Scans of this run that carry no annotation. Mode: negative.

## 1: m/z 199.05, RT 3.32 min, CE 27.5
180.93 → 1000 | 199.17 → 832 | 127.05 → 420 | 155.12 → 364
154.50 → 162 | 166.79 → 130 | 136.95 → 116 | 183.03 → 92
125.82 → 83 | 152.98 → 80 | 182.05 → 70 | 107.05 → 48

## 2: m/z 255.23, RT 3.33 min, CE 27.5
211.21 → 1000 | 212.14 → 162 | 236.88 → 142 | 131.11 → 93
180.12 → 87 | 255.26 → 53 | 193.05 → 49 | 73.95 → 45

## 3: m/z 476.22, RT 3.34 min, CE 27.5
281.03 → 1000 | 282.08 → 101

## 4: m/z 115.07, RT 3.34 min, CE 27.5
114.98 → 1000 | 70.87 → 45 | 97.05 → 11

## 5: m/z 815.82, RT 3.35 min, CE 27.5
798.09 → 1000 | 806.50 → 347 | 799.09 → 227 | 807.48 → 58
699.18 → 55

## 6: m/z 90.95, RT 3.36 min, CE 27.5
90.92 → 1000 | 70.91 → 75 | 59.03 → 61 | 88.92 → 36

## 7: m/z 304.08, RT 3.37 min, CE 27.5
260.08 → 1000

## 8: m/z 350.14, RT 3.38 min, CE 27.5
263.13 → 1000 | 245.19 → 202 | 211.06 → 116

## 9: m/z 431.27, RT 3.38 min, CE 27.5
349.22 → 1000 | 319.24 → 714 | 351.12 → 614 | 305.14 → 476
350.34 → 288 | 275.20 → 245 | 273.19 → 226 | 352.36 → 225
412.36 → 175 | 320.12 → 161 | 355.30 → 142 | 241.11 → 119
413.31 → 109 | 348.59 → 94 | 332.02 → 92 | 318.40 → 76
243.06 → 75 | 337.34 → 64 | 409.71 → 57 | 306.22 → 57
317.23 → 56 | 386.33 → 53 | 287.04 → 48 | 274.13 → 47
368.44 → 45 | 276.28 → 41

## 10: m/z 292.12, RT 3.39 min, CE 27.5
205.07 → 1000 | 274.10 → 714 | 177.98 → 276 | 230.14 → 106
186.98 → 58 | 90.99 → 57 | 247.04 → 51 | 248.16 → 51

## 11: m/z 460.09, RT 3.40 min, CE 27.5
281.03 → 1000 | 282.02 → 105

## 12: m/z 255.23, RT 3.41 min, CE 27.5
237.06 → 1000 | 193.07 → 964 | 154.01 → 192 | 194.21 → 131
238.24 → 81 | 211.09 → 62 | 210.17 → 58

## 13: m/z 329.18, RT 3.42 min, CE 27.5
271.14 → 1000 | 311.05 → 466 | 312.22 → 123 | 285.18 → 122
272.14 → 88 | 282.05 → 57

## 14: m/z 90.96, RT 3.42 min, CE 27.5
90.98 → 1000 | 71.02 → 81 | 58.98 → 71 | 88.99 → 16
75.00 → 7

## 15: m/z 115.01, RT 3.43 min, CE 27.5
114.98 → 1000 | 70.87 → 51 | 96.96 → 8

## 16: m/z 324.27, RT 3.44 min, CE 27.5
306.10 → 1000 | 205.18 → 806 | 262.24 → 574 | 280.15 → 379
249.18 → 307 | 307.16 → 231 | 281.22 → 118 | 304.97 → 104
206.15 → 94 | 263.24 → 79 | 279.11 → 66 | 236.00 → 55
282.97 → 47

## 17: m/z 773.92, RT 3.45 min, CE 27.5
714.07 → 1000 | 718.79 → 500 | 758.69 → 465 | 754.06 → 412
716.99 → 351 | 760.64 → 346 | 663.33 → 305 | 714.94 → 304
743.52 → 173 | 709.83 → 157 | 703.68 → 154 | 708.34 → 105
702.02 → 105 | 744.42 → 99 | 757.59 → 87 | 543.66 → 75
726.57 → 68 | 473.84 → 68 | 759.48 → 65 | 269.71 → 64
755.25 → 61 | 756.15 → 51 | 602.22 → 43 | 706.29 → 43
753.18 → 42 | 762.28 → 40

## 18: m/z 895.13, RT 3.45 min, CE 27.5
880.12 → 1000 | 870.88 → 495 | 864.95 → 487 | 865.72 → 482
871.49 → 433 | 856.17 → 301 | 850.09 → 224 | 872.13 → 110
877.10 → 100 | 880.96 → 88 | 862.26 → 67 | 835.22 → 56
841.15 → 56

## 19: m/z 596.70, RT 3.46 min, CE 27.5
576.75 → 1000 | 586.45 → 523 | 580.61 → 403 | 566.69 → 146
570.60 → 79 | 576.05 → 45

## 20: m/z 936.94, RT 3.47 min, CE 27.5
905.82 → 1000 | 926.21 → 293 | 906.48 → 60 | 637.11 → 55
539.32 → 42

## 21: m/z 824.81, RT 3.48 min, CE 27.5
765.07 → 1000 | 769.55 → 293 | 811.88 → 245 | 760.96 → 183
716.84 → 96 | 713.60 → 94 | 770.27 → 80 | 813.19 → 77
803.87 → 66 | 807.59 → 64 | 717.90 → 62 | 765.77 → 57
708.09 → 46

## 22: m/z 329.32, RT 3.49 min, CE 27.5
271.17 → 1000 | 311.17 → 376 | 272.18 → 216 | 312.25 → 64
253.20 → 59 | 285.19 → 47

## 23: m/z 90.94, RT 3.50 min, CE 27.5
90.97 → 1000 | 70.85 → 82 | 59.05 → 50 | 88.90 → 23

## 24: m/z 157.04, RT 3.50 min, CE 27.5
157.01 → 1000 | 113.08 → 69 | 139.04 → 57 | 112.10 → 14
127.00 → 11 | 111.10 → 9 | 128.02 → 8

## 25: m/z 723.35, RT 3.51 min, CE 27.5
707.77 → 1000 | 703.33 → 87 | 696.78 → 76 | 712.03 → 57

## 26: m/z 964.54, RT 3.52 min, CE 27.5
943.62 → 1000 | 944.39 → 728 | 949.86 → 560 | 938.27 → 197
952.77 → 170 | 717.05 → 83 | 950.68 → 64 | 949.10 → 62
938.95 → 57 | 947.26 → 46

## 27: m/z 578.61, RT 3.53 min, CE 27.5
566.12 → 1000 | 569.57 → 234 | 562.52 → 146 | 483.59 → 122
477.85 → 87 | 484.20 → 87 | 563.29 → 53 | 473.57 → 48

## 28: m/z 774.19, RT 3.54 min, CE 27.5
758.60 → 1000 | 754.36 → 217 | 763.03 → 102 | 726.07 → 47

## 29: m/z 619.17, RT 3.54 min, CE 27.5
606.71 → 1000 | 603.30 → 177 | 483.75 → 89 | 610.10 → 79
477.80 → 64 | 484.50 → 40

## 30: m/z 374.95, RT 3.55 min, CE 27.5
243.14 → 1000 | 331.02 → 71

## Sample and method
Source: Rattus norvegicus
MS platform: Thermo Q Exactive Orbitrap
Material: brain tissue
Method: negative mode, reversed phase C18-PFP
Sample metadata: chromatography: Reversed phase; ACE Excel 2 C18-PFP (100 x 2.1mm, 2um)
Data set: Cocaine administration and withdrawal
